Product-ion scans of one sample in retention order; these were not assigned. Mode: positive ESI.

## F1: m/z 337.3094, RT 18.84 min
| m/z | rel. int. |
|---|---|
| 205.085 | 999 |
| 267.036 | 884 |
| 189.022 | 855 |
| 249.064 | 321 |
| 143.009 | 281 |
| 231.031 | 254 |
| 293.834 | 160 |
| 221.087 | 146 |
| 206.115 | 129 |
| 268.003 | 125 |
| 189.995 | 97 |
| 222.037 | 73 |
| 278.944 | 60 |
| 250.094 | 55 |
| 266.017 | 54 |
| 203.012 | 51 |
| 310.788 | 40 |

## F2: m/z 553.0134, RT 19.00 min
| m/z | rel. int. |
|---|---|
| 361.877 | 999 |
| 493.355 | 275 |
| 491.859 | 252 |
| 523.979 | 228 |
| 494.912 | 214 |
| 499.084 | 210 |
| 495.550 | 183 |
| 523.033 | 174 |
| 507.100 | 168 |
| 492.826 | 166 |
| 474.748 | 160 |
| 506.696 | 158 |
| 532.713 | 154 |
| 466.108 | 137 |
| 492.520 | 130 |
| 492.137 | 128 |
| 466.347 | 125 |
| 512.683 | 121 |

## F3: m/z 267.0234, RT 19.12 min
| m/z | rel. int. |
|---|---|
| 189.031 | 999 |
| 205.155 | 270 |
| 249.088 | 258 |
| 205.906 | 234 |
| 143.077 | 165 |
| 250.075 | 114 |
| 248.137 | 82 |
| 221.055 | 66 |
| 144.037 | 65 |
| 247.132 | 65 |
| 265.210 | 59 |
| 190.093 | 46 |

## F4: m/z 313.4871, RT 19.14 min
| m/z | rel. int. |
|---|---|
| 286.949 | 999 |
| 257.183 | 985 |
| 123.140 | 953 |
| 136.933 | 690 |
| 210.147 | 629 |
| 227.965 | 546 |
| 258.303 | 489 |
| 221.275 | 321 |
| 227.179 | 268 |
| 177.115 | 257 |
| 187.115 | 246 |
| 137.122 | 186 |
| 284.865 | 180 |
| 238.209 | 175 |
| 117.022 | 163 |
| 221.057 | 156 |
| 145.116 | 154 |
| 125.030 | 141 |

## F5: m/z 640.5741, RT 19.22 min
| m/z | rel. int. |
|---|---|
| 196.064 | 999 |
| 527.243 | 486 |
| 214.097 | 289 |
| 427.263 | 220 |
| 197.100 | 152 |
| 612.260 | 141 |
| 428.236 | 104 |
| 215.061 | 94 |
| 213.900 | 89 |
| 198.159 | 71 |
| 314.154 | 69 |
| 399.224 | 61 |
| 618.459 | 59 |
| 594.760 | 49 |
| 178.178 | 46 |
| 580.584 | 43 |
| 187.146 | 42 |
| 627.085 | 42 |

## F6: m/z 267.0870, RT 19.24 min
| m/z | rel. int. |
|---|---|
| 189.038 | 999 |
| 205.076 | 480 |
| 249.056 | 136 |
| 143.088 | 117 |
| 231.045 | 61 |
| 206.103 | 60 |
| 251.740 | 43 |
| 221.004 | 42 |
| 222.114 | 41 |
| 247.008 | 40 |

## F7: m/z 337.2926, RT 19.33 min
| m/z | rel. int. |
|---|---|
| 205.082 | 999 |
| 267.080 | 757 |
| 189.020 | 699 |
| 249.039 | 346 |
| 231.040 | 241 |
| 143.092 | 237 |
| 221.078 | 161 |
| 206.087 | 146 |
| 267.976 | 135 |
| 190.139 | 80 |
| 250.063 | 56 |
| 232.093 | 44 |

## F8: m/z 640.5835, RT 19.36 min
| m/z | rel. int. |
|---|---|
| 196.104 | 999 |
| 527.211 | 398 |
| 214.127 | 335 |
| 612.259 | 296 |
| 427.238 | 276 |
| 197.078 | 224 |
| 528.085 | 90 |
| 445.052 | 71 |
| 428.230 | 67 |
| 594.553 | 64 |
| 616.021 | 64 |
| 315.081 | 63 |
| 444.680 | 61 |
| 529.325 | 57 |
| 215.056 | 56 |
| 613.386 | 54 |
| 611.561 | 49 |
| 575.960 | 43 |

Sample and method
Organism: Fungi
Acquired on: amaZon X
Preparation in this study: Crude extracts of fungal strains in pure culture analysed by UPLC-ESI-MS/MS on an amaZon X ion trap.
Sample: material: crude extract of pure fungal culture; method: UPLC-ESI-MS/MS, amaZon X; setting: root endosphere isolate
Study: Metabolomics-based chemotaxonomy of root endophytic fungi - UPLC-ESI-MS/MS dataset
